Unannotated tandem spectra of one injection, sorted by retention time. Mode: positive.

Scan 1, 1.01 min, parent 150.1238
MZ,relative abundance
90.9753,78
91.0532,101
92.8989,86
108.0846,95
113.9429,83
118.9204,125
119.0724,106
120.0824,290
133.0874,78
134.0955,471
134.9420,81
135.1041,999
136.1070,174
148.1070,89

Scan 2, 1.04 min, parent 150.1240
MZ,relative abundance
90.9774,106
104.0081,90
108.0806,92
116.9345,87
118.0671,64
119.0750,88
120.0813,336
122.0972,88
126.8980,67
134.0970,673
134.9464,87
135.1047,999
136.1071,98
150.1258,182

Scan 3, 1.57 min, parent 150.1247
MZ,relative abundance
93.0740,106
94.0651,83
106.0644,75
107.0753,99
118.0670,74
120.0784,147
129.8745,85
134.0959,543
134.9422,80
135.1052,999
135.9404,83
136.1089,192
136.9470,91
137.0565,88

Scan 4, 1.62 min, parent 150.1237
MZ,relative abundance
91.0551,118
93.0592,122
104.0469,73
106.0635,109
115.0524,111
116.0450,76
116.9300,87
120.0818,209
134.0972,317
134.9442,118
135.1043,999
135.8684,51
136.1064,82
137.1590,53

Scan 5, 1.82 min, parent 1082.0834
MZ,relative abundance
143.0797,137
144.0814,999
144.1452,50
145.0897,175
155.0584,142
159.9990,98
161.1070,437
162.1054,48
872.8084,53
899.5745,130
921.9890,106
922.0314,46

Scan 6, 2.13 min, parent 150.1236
MZ,relative abundance
91.0534,210
93.0719,107
106.0626,130
107.0705,90
116.9303,90
117.0745,151
119.0749,130
120.0814,95
121.0922,95
134.0970,676
135.1040,999
136.1086,231
137.1127,88
148.1099,124

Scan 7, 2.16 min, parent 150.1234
MZ,relative abundance
94.0691,119
106.0626,112
107.0746,137
120.0810,375
121.0835,159
121.9391,104
133.0878,154
134.0958,515
134.8685,102
135.1036,999
135.9431,147
136.1068,316
137.1128,109
148.1172,119

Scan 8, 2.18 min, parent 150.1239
MZ,relative abundance
90.9813,106
105.0709,148
107.0755,201
108.0787,151
116.9321,248
117.0574,131
120.0786,784
121.0901,193
134.0963,932
135.1044,999
136.1078,273
144.9732,47
148.1165,128
150.1258,156

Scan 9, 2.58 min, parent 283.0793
MZ,relative abundance
109.1033,129
131.9767,124
136.0616,999
137.0602,122
153.0553,117
167.0098,134
181.9943,129
182.9540,119
196.9627,119
207.1747,124
209.0754,112
234.9185,138
242.9039,138
260.9377,117

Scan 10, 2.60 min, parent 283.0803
MZ,relative abundance
101.9487,91
109.1037,80
134.9402,86
136.0624,999
137.0645,129
184.9622,98
195.1819,81
200.9431,101
213.1263,76
227.0545,83
231.9295,80
240.2405,80
244.9257,88
249.0055,86

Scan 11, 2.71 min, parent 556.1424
MZ,relative abundance
119.0357,87
136.0621,999
152.0598,121
157.0173,87
207.0807,132
216.0939,80
225.0903,149
261.8864,82
331.2953,113
353.9400,87
366.0303,96
368.2687,121
413.8347,100
434.8436,103

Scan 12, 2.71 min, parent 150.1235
MZ,relative abundance
106.0667,77
107.0816,75
108.0766,61
113.9708,55
116.9370,60
120.0799,381
121.9478,36
134.0958,456
134.9437,110
135.1047,999
136.1073,235
137.8360,19
138.9505,61
150.1275,198

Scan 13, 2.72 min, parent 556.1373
MZ,relative abundance
123.0801,185
127.0556,141
136.0625,999
137.0614,312
207.0859,141
298.8938,155
309.1230,149
313.6991,188
351.0222,144
394.8397,190
412.0112,157
437.8414,144
443.3932,144
458.5568,138

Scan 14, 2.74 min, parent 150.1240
MZ,relative abundance
93.0699,86
103.0508,63
107.0696,81
118.0759,104
120.0793,326
121.0747,85
133.0671,52
134.0964,501
134.9864,44
135.1038,999
136.1068,319
137.1080,57
148.1123,46
150.1277,261

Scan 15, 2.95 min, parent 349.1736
MZ,relative abundance
113.0968,909
115.0865,640
134.9975,666
139.0440,832
161.0350,692
169.0601,756
192.9632,897
230.9387,845
235.8794,897
262.1469,679
263.8607,679
273.9445,692
309.8574,999
338.1837,897

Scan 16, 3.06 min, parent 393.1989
MZ,relative abundance
117.0185,868
129.1021,709
202.0644,801
227.0512,880
229.1281,854
253.9094,709
264.0746,880
267.0876,999
279.0811,749
290.8966,841
291.8954,841
304.9382,709
310.9169,815
330.9080,920

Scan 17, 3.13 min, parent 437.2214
MZ,relative abundance
171.1112,918
178.1274,729
198.1683,702
227.0935,905
230.1508,972
230.9062,702
269.0986,797
281.9414,931
311.8831,729
325.8738,824
327.9068,999
371.7032,729
374.9833,742
403.0883,770

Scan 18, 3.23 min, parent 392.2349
MZ,relative abundance
129.0670,999
144.0974,877
157.1296,700
170.1387,625
197.9412,887
277.1860,747
306.8840,719
326.6812,710
333.9358,653
334.7148,924
335.2076,644
343.7191,691
343.7999,747
374.2355,691

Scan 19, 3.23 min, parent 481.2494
MZ,relative abundance
116.0667,717
130.0629,666
136.0762,756
175.1199,781
209.0779,730
251.1233,679
260.0909,781
281.1029,704
285.1111,653
314.1220,858
318.8024,947
340.9460,794
343.8478,999
391.9500,640

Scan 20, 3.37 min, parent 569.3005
MZ,relative abundance
120.0452,152
123.0401,140
186.1220,134
323.1733,138
358.3979,175
374.2042,163
383.7971,157
410.8559,163
427.8703,140
432.2988,166
439.4370,138
451.8810,138
460.1668,161
569.3090,999

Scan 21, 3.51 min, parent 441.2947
MZ,relative abundance
116.0699,367
157.1704,57
185.1646,999
186.1678,281
213.1143,54
213.1590,810
214.1628,133
227.1759,65
229.1529,253
230.1584,54
250.9591,55
320.9271,54
366.0873,56
398.2355,58

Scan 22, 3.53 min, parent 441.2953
MZ,relative abundance
116.0713,342
123.0447,95
137.0241,110
157.0448,99
185.1650,999
199.1835,104
210.1296,115
213.1594,673
214.1616,134
229.0468,98
229.1558,178
270.0393,102
296.1064,96
330.9479,104

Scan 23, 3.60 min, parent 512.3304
MZ,relative abundance
116.0721,244
143.1191,273
155.0783,87
171.1142,999
173.0692,87
227.1758,125
229.1571,139
284.1951,545
285.1999,154
326.2510,88
328.0400,91
357.1264,88
400.1925,85
435.1388,88

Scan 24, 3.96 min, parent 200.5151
MZ,relative abundance
105.0686,183
112.9911,183
119.9689,165
122.9481,171
123.1152,159
137.9607,195
138.9666,168
140.9576,525
146.9975,183
158.9674,263
176.9800,999
177.9785,189
183.0047,165
195.0001,510

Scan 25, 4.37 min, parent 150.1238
MZ,relative abundance
70.0395,53
107.0693,40
117.0551,47
119.0680,44
120.0791,165
120.1021,40
121.0816,44
133.0785,84
134.0952,520
134.9493,51
135.1048,999
136.1080,135
148.1086,52
150.1277,157

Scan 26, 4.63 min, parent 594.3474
MZ,relative abundance
97.0298,124
104.1075,357
123.0788,99
132.0992,265
165.0555,111
299.0037,101
349.1230,104
478.3002,113
558.3397,260
559.3486,106
560.3369,175
576.3531,999
576.4156,203
577.3542,389

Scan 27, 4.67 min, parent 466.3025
MZ,relative abundance
158.0797,338
209.1362,523
213.1626,264
225.1632,364
226.1673,238
227.1435,376
229.1577,267
237.1603,309
319.2386,497
337.2531,599
338.2554,250
338.2702,397
412.2827,999
413.2885,432

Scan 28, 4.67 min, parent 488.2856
MZ,relative abundance
163.0645,710
163.1077,710
194.1569,796
235.1285,739
295.2369,768
310.1942,739
363.3546,927
366.8912,811
374.1660,796
401.1878,782
413.2664,985
429.1889,999
450.2625,869
470.2749,796

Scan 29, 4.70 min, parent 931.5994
MZ,relative abundance
412.2811,465
413.2794,51
430.2966,668
431.2973,150
448.3073,366
449.3107,110
450.3067,83
466.2159,51
466.3162,999
467.3188,284
468.3176,80
488.3119,49
563.1686,49
769.0631,83

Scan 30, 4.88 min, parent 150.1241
MZ,relative abundance
91.0539,49
95.0696,38
106.0679,87
108.0748,37
118.0655,86
118.0844,37
120.0797,94
121.0789,37
122.0944,69
132.0769,36
134.0957,584
135.1038,999
136.1083,220
137.1131,47

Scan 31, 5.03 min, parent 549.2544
MZ,relative abundance
145.0258,835
164.0803,940
178.1060,925
186.0436,864
249.1687,925
261.1271,999
297.3303,850
335.1356,835
341.1299,850
398.8399,835
408.4680,850
442.5011,999
477.2478,835
547.2477,984

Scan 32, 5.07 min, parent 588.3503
MZ,relative abundance
104.1049,287
108.0786,181
139.0302,150
184.0736,999
251.1232,168
304.1394,163
328.0253,152
335.1744,181
343.1212,157
371.0731,168
405.2985,225
416.1295,155
425.8273,157
427.1013,165

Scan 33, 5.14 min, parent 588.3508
MZ,relative abundance
104.1073,148
107.9648,151
153.0280,189
184.0721,999
185.0745,302
199.0319,156
259.1337,159
273.1288,151
326.9953,156
354.2023,167
363.2145,164
418.2909,159
471.9408,175
570.3654,180

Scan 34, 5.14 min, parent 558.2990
MZ,relative abundance
180.1034,126
184.0748,999
185.0795,146
244.9955,137
251.1264,135
258.1031,128
306.1732,126
309.1018,133
323.0986,135
349.3759,126
384.1797,141
396.2723,130
407.8566,175
538.3784,135

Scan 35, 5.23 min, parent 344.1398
MZ,relative abundance
103.0226,174
118.0262,177
147.0290,216
151.1407,174
156.0390,999
165.0458,179
219.0563,280
228.0604,346
237.0676,216
263.1272,383
266.8929,169
289.1593,304
293.0543,196
311.0695,321

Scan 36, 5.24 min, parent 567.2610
MZ,relative abundance
91.0554,186
107.9712,186
169.0503,186
185.0415,402
201.0390,189
245.0580,204
259.0782,207
358.1225,999
359.1313,278
369.1229,189
441.1708,634
442.1838,337
442.2390,281
565.3033,204

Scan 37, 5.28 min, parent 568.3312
MZ,relative abundance
105.1301,150
132.1001,245
193.0829,170
261.0181,160
265.1759,165
331.1032,209
361.1245,145
414.3419,158
436.1196,167
442.2440,999
443.2478,529
459.8454,148
514.8064,148
566.3478,160

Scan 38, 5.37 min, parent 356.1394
MZ,relative abundance
97.9987,239
119.0879,352
147.0329,325
156.0363,367
182.0343,290
191.0380,431
194.0963,514
203.0237,272
228.0543,577
266.1193,245
275.1204,999
293.0523,301
311.0627,260
356.1432,603

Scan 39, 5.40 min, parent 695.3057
MZ,relative abundance
137.0775,794
161.1337,684
233.1125,780
247.0992,876
265.1329,835
291.1611,889
321.1730,712
351.1671,753
356.1447,999
359.1859,807
397.2113,712
410.2229,780
533.2827,712
538.2255,698

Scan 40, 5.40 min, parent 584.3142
MZ,relative abundance
104.1052,353
163.0771,168
184.0734,999
237.1070,157
237.1499,160
251.1402,212
261.1042,215
310.8850,176
378.8267,174
381.1699,163
441.9061,160
533.1632,160
566.3167,312
567.3210,168

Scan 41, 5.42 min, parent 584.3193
MZ,relative abundance
104.1065,292
104.1385,115
141.0675,128
147.1209,142
184.0737,999
185.0758,138
191.0746,128
264.1556,122
307.2014,115
309.1628,178
319.0477,130
381.2093,124
402.2573,118
566.3069,152

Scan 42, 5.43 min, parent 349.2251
MZ,relative abundance
105.0715,581
117.0713,368
119.0841,914
131.0848,666
133.0349,360
133.1012,308
143.0826,207
145.1022,999
161.1325,420
183.1135,285
213.1679,365
215.1802,570
217.0548,301
257.1889,342

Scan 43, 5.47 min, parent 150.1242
MZ,relative abundance
92.0553,36
94.0847,33
105.0596,40
106.0034,34
106.0666,34
107.0730,58
108.0783,37
115.0038,34
120.0808,213
121.0871,37
134.0972,533
134.9381,36
135.1050,999
136.1084,85

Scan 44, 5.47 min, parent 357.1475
MZ,relative abundance
131.0056,481
147.0321,818
156.0366,787
158.9959,401
195.0979,331
201.0103,406
219.0516,606
228.0582,642
233.0322,427
237.0584,466
275.1186,505
276.1300,999
293.0555,805
313.1494,344

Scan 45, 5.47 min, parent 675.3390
MZ,relative abundance
105.0715,818
119.0849,458
145.0499,386
149.1311,376
161.1331,692
173.1315,468
215.1812,353
239.1827,597
241.1952,999
259.2060,574
260.2131,402
333.2430,435
351.2535,656
673.3458,386

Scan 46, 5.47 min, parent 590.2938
MZ,relative abundance
119.0817,68
173.0191,119
179.1464,69
184.0742,82
331.2631,223
349.2752,112
350.2691,69
375.2910,69
387.2888,76
405.3008,999
406.3015,250
407.3046,153
418.2917,69
468.2573,213

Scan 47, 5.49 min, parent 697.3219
MZ,relative abundance
101.0846,202
136.0687,182
157.0827,247
231.1335,179
299.1595,172
325.1204,169
369.1949,185
394.1608,202
397.1734,182
418.8675,185
533.2635,257
579.2515,179
655.3124,163
695.3212,999

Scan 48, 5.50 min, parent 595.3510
MZ,relative abundance
104.1084,224
132.1024,490
133.1091,102
184.0696,169
235.1416,99
293.1796,141
345.1713,105
346.1841,132
347.0782,114
438.2424,177
466.2808,132
468.2592,999
469.2610,300
508.2928,151

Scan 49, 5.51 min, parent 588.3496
MZ,relative abundance
104.1067,50
106.0441,30
184.0738,999
185.0778,103
185.1353,35
331.2596,55
349.2792,46
368.0818,38
381.8467,29
402.3609,34
405.2937,162
449.2625,30
475.0805,30
503.2718,54

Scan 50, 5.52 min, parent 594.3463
MZ,relative abundance
132.1024,577
166.1362,182
176.0948,282
234.1416,190
293.1490,257
306.1580,999
307.1596,202
346.1825,445
347.1974,257
387.2244,212
462.9866,175
468.2552,422
469.2534,280
576.3610,187

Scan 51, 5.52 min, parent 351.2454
MZ,relative abundance
95.0845,371
105.0700,362
109.1005,325
119.0848,773
131.0863,517
133.1010,250
137.0590,238
145.1029,359
157.1036,210
159.1172,551
161.1333,999
163.1129,216
177.0424,244
259.2018,368

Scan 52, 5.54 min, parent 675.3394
MZ,relative abundance
131.0861,451
147.1169,463
149.1289,322
161.1320,810
163.0627,914
175.1485,643
176.1522,327
187.1516,316
231.2111,370
241.1944,999
259.2075,985
260.2084,344
351.2504,875
352.2561,443

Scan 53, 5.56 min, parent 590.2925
MZ,relative abundance
173.0206,319
184.0753,479
260.0549,259
331.2636,569
332.2593,324
374.3028,250
387.2873,395
405.3006,999
418.3000,370
419.2970,349
468.2587,493
485.2685,606
486.2736,275
503.2759,717

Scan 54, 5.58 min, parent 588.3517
MZ,relative abundance
104.1069,530
173.0256,160
184.0736,999
213.1154,120
258.1114,150
331.2667,221
371.1850,104
387.3006,224
400.3914,104
405.2975,269
406.2942,192
485.2615,296
503.2780,136
570.3470,104

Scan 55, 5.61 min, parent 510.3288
MZ,relative abundance
104.1069,999
105.1099,196
123.0403,155
132.1060,299
231.0874,169
281.9845,166
294.1336,169
307.1176,196
309.1444,169
314.0198,160
319.1727,160
329.1473,183
346.7805,180
348.1903,166

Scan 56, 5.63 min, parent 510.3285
MZ,relative abundance
104.1068,999
105.1117,222
123.0802,173
132.1029,431
133.1039,195
144.0784,231
215.0833,173
223.0925,217
251.1232,192
286.9762,173
329.2885,225
360.8445,181
421.4858,173
423.9818,192

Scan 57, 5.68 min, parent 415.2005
MZ,relative abundance
100.9863,58
103.0554,53
107.0832,98
108.0951,61
111.0785,57
113.0653,67
119.0860,999
120.0907,143
133.0624,53
135.0833,137
147.0315,54
158.9911,63
196.0110,58
207.0368,64

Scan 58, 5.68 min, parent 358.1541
MZ,relative abundance
131.0007,717
147.0295,626
156.0364,999
158.9962,373
191.0359,380
200.0411,269
228.0602,539
237.0612,386
259.1112,266
277.1366,866
278.1443,483
293.0494,260
311.0590,477
317.1774,671

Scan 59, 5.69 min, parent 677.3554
MZ,relative abundance
135.1144,199
145.0506,176
163.0596,193
163.1478,190
173.1318,182
177.1636,203
243.2121,311
261.2219,999
262.2260,210
336.2571,227
353.2652,504
437.1903,423
497.3165,188
675.3583,586

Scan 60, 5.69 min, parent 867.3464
MZ,relative abundance
107.9648,64
245.1512,72
277.1163,124
286.7904,79
437.1927,114
438.1951,102
451.2234,78
451.2598,75
453.1674,999
453.2787,99
454.1675,201
455.1586,158
533.2768,111
640.7401,66

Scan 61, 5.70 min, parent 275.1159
MZ,relative abundance
99.9848,208
105.0688,272
112.9900,243
119.0192,208
119.0857,224
131.0015,999
147.0294,264
149.0115,465
156.0355,747
158.9964,442
177.0049,211
191.0210,302
227.0284,391
245.0876,218

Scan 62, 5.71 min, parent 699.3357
MZ,relative abundance
127.0752,578
201.1658,568
224.8852,557
259.0869,726
261.1559,610
295.1823,673
311.0678,999
315.0309,673
341.2069,631
434.8438,568
437.1944,578
564.2220,662
565.2057,683
568.2047,652

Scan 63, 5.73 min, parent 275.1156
MZ,relative abundance
109.0261,147
119.0174,153
131.0008,999
140.9875,212
147.0289,293
149.0126,212
156.0349,176
161.0681,212
173.0114,187
183.0262,151
221.0243,149
233.0276,228
251.0433,156
264.1036,162

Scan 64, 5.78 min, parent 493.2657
MZ,relative abundance
95.0866,103
97.0281,152
105.0675,177
109.0991,104
119.0852,194
121.1002,134
127.0381,114
131.0860,155
133.1021,105
145.1017,97
159.1152,139
173.1322,115
184.0748,999
187.1449,97

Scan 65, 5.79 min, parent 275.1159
MZ,relative abundance
98.9730,113
105.0673,141
109.0207,121
112.9919,188
131.0016,999
147.0312,237
149.0114,275
156.0360,320
158.9968,121
161.0102,143
191.0227,127
203.0207,110
219.0200,127
233.0319,108

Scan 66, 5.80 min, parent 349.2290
MZ,relative abundance
91.0529,353
105.0680,564
117.0676,317
119.0852,515
121.1003,315
129.0699,366
131.0837,326
145.1005,564
159.1162,596
161.1329,398
169.1007,329
173.1314,331
215.1809,999
257.1888,326

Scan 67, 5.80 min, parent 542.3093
MZ,relative abundance
95.0852,65
104.1088,107
124.9996,75
129.0572,74
145.0211,66
146.9838,107
161.1314,69
184.0746,999
185.0784,105
269.0919,67
296.1305,79
354.0528,63
465.9464,63
481.2339,125

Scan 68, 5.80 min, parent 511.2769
MZ,relative abundance
119.0844,510
131.0871,434
133.1019,640
145.1014,462
147.1172,654
161.1345,780
171.1148,479
173.1320,540
213.1638,684
215.1798,848
239.1776,630
241.1988,441
259.2076,999
277.2160,489

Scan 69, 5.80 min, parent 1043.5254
MZ,relative abundance
241.2131,105
352.2688,89
371.6530,102
518.3475,79
531.2910,90
533.2745,621
533.3710,84
534.2739,242
534.7830,99
535.2857,999
536.2844,146
599.2302,104
624.9455,74
694.7540,74

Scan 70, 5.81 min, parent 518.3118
MZ,relative abundance
104.1081,148
105.0647,130
124.9974,157
179.1194,150
184.0744,999
210.1644,141
255.0843,153
305.1018,148
311.2542,134
330.2244,132
331.2233,127
385.2027,132
457.2309,227
496.2679,153

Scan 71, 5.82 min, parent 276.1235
MZ,relative abundance
98.9759,216
105.0711,171
109.0997,127
119.0212,214
119.0845,125
124.9884,124
131.0018,999
147.0290,391
149.0149,191
156.0364,886
158.9964,173
177.0088,111
191.0225,372
265.1008,156

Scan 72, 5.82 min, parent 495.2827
MZ,relative abundance
91.0534,353
97.0290,625
107.0831,363
109.1012,307
117.0702,275
119.0861,999
121.0990,396
127.0387,458
133.1018,277
147.1162,272
157.1021,323
161.1326,423
184.0746,684
333.2408,334

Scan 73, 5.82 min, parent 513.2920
MZ,relative abundance
105.0673,348
109.1027,345
117.0723,280
119.0836,325
131.0843,354
135.1174,468
147.1160,308
149.1311,283
159.1171,385
161.1336,400
187.1091,331
213.1627,274
257.1933,320
259.2057,999

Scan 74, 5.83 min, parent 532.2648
MZ,relative abundance
115.0782,352
156.0388,321
178.1112,315
211.2048,999
259.2050,479
274.9275,379
275.1169,337
276.1353,652
312.0936,426
351.2587,331
369.1822,305
445.2976,305
451.2387,342
529.2670,358

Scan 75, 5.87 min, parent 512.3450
MZ,relative abundance
92.0588,105
104.1069,999
105.1094,113
113.0567,107
132.1003,314
161.1324,115
178.1083,344
227.1919,108
241.2003,120
259.2051,174
288.9308,115
291.1407,108
294.1878,115
356.1409,105

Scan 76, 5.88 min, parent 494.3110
MZ,relative abundance
99.0456,161
104.1040,438
121.1027,163
137.0588,163
159.1139,180
184.0727,999
185.0739,198
191.1459,163
222.1298,163
252.0921,168
315.1701,178
327.1100,161
476.3136,307
494.3122,188

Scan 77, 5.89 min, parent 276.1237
MZ,relative abundance
103.0184,135
105.0688,318
106.0809,153
112.9899,351
131.0018,999
133.1060,177
149.0121,228
149.0972,149
156.0342,857
191.0226,142
191.1433,155
201.0061,141
203.0249,137
251.0412,135

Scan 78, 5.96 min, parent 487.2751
MZ,relative abundance
138.1049,723
175.1515,608
181.1225,586
195.8802,620
219.0090,608
222.1599,597
306.2011,586
315.1232,999
339.1735,701
343.1472,608
356.1716,643
382.0413,586
431.1624,597
470.2822,597

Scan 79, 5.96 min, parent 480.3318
MZ,relative abundance
95.0871,112
104.1072,759
125.0010,247
157.0847,112
184.0744,999
185.0774,99
186.0735,104
285.2356,94
309.2436,97
326.1035,112
340.9020,118
343.8221,104
345.0225,104
394.1953,101

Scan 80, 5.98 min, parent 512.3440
MZ,relative abundance
104.1078,999
105.1095,161
119.0813,155
123.0800,178
130.1605,155
132.1032,268
149.1312,166
243.9467,181
255.0936,169
269.1504,178
293.8708,166
310.1909,164
394.9185,178
423.9525,169

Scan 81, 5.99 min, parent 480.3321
MZ,relative abundance
97.1043,175
104.1065,999
127.0729,144
173.0204,144
184.0773,366
225.1061,163
243.0120,135
265.1850,142
293.1377,165
298.9248,142
309.2343,133
395.2112,135
418.2310,158
441.1955,156

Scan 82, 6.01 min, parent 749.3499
MZ,relative abundance
163.1129,691
270.9819,602
319.0830,615
369.2089,691
387.1421,743
390.2379,653
405.2362,640
444.0594,666
478.0433,999
510.1063,679
530.9235,640
558.7986,615
581.3206,768
691.3739,653

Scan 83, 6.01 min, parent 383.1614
MZ,relative abundance
105.0686,195
156.0363,201
168.0295,220
212.1103,229
219.0530,229
221.1198,551
237.0643,201
288.1266,223
293.0537,297
302.1424,999
303.1613,232
311.0597,198
367.2021,291
376.1744,201

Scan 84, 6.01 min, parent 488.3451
MZ,relative abundance
91.0515,169
104.1057,999
132.1041,155
141.9931,160
182.1900,199
205.0229,185
225.0493,155
258.9094,180
337.3907,163
344.9225,155
351.2159,160
386.2224,160
470.1870,188
486.2720,160

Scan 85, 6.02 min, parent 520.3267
MZ,relative abundance
107.0959,203
135.0556,170
154.1600,239
184.0738,999
185.0648,170
228.9774,176
277.0983,191
277.1859,154
360.8514,170
361.2485,179
365.1551,166
402.1213,166
431.2406,191
450.2921,154

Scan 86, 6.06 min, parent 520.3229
MZ,relative abundance
104.1069,446
105.1094,77
143.0172,86
184.0733,999
185.0740,215
205.1199,83
211.1550,92
240.0941,93
285.0977,75
304.1429,85
337.2720,145
347.0511,82
375.4107,105
502.3252,86

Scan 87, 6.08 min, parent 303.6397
MZ,relative abundance
104.1083,792
112.9920,309
158.0364,329
162.9465,604
163.0188,301
180.9585,307
184.0709,596
192.9570,261
198.9700,233
210.9612,270
212.2359,999
213.2387,255
226.0182,309
240.0997,426

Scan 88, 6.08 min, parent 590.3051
MZ,relative abundance
104.1068,554
105.1112,66
146.9792,175
184.0734,81
376.8387,55
385.2690,54
386.2851,52
405.2963,77
406.2974,58
407.2559,90
496.3739,46
531.2454,999
531.3168,62
532.2538,355

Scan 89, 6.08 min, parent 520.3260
MZ,relative abundance
98.0401,108
104.1071,436
107.0877,108
109.0262,116
123.0866,100
125.0017,100
127.0425,123
173.1344,116
184.0745,999
185.0788,202
241.0831,119
409.9694,116
479.1841,145
520.3332,160

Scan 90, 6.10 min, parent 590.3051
MZ,relative abundance
103.9702,48
104.1067,344
135.0073,40
146.9828,132
207.9978,64
275.1590,45
281.1734,45
385.2830,70
407.2595,70
487.2279,49
525.2779,54
531.2484,999
532.2512,309
533.2548,86

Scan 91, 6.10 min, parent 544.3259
MZ,relative abundance
104.1058,297
125.0020,149
129.0596,75
133.1040,101
143.0936,76
184.0737,999
185.0770,130
193.1050,82
277.1235,86
301.1589,87
317.0676,78
338.2765,79
361.2729,126
541.1766,76

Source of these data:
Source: Acropora yongei
Mass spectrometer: maXis
This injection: method: C18 UPLC, positive ESI, maXis Q-TOF; material: coral tissue extract; extract: 70% methanol
Title: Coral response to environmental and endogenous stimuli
